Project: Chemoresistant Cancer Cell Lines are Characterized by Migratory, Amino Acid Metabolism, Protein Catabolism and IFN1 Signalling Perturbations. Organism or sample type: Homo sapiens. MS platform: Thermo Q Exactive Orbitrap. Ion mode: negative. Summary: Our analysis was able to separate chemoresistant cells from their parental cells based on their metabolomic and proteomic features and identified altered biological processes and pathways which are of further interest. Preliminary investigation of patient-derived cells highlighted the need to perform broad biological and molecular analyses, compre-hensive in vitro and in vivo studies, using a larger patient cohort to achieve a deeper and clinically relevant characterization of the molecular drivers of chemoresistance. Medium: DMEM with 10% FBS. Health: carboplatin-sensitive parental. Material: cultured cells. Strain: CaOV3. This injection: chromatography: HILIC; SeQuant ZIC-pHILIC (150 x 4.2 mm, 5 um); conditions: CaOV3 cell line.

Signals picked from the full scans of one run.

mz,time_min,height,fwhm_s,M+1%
201.1351,20.47,5.7e5,18,-
216.9808,20.55,1.6e6,15,8
449.1040,20.55,1.1e6,7,23
100.9853,20.56,1.1e6,28,-
90.9711,20.65,1.1e6,6,-
94.9803,20.78,1.6e6,6,-
156.9428,20.78,6.5e5,74,-
230.7658,20.79,9.4e5,78,-
90.9711,20.84,1.1e6,15,-
100.9853,20.87,1.0e6,15,-
100.9853,21.01,9.3e5,22,-
323.1453,21.01,8.0e5,12,14
96.9694,21.02,3.5e6,25,-
94.9804,21.02,1.7e6,12,-
487.3045,21.02,6.2e5,19,-
131.0823,21.07,3.0e6,11,5
90.9711,21.13,1.1e6,17,-
94.9804,21.15,1.6e6,6,-
683.2661,21.19,6.6e5,83,-
90.9711,21.33,1.1e6,8,-
90.9711,21.40,1.2e6,7,-
94.9804,21.54,1.6e6,13,-
96.9694,21.55,3.8e6,28,-
94.9803,21.63,1.7e6,15,-
487.3045,21.64,1.0e6,27,27
514.3265,21.64,6.3e5,27,29
90.0275,21.66,7.3e5,30,-
242.9963,21.66,7.2e5,21,-
513.3280,21.67,1.1e6,28,-
96.9694,21.69,4.3e6,10,-
145.1098,21.71,7.1e5,13,-
291.2033,21.71,6.5e5,16,-
219.0658,21.72,1.3e6,18,-
313.1851,21.72,1.2e6,15,17
265.0566,21.72,9.7e5,21,8
347.1605,21.72,8.5e5,15,15
451.3277,21.74,1.6e6,25,-
371.2178,21.74,1.1e6,29,22
229.0801,21.74,8.4e5,17,-
185.0903,21.75,1.3e6,17,7
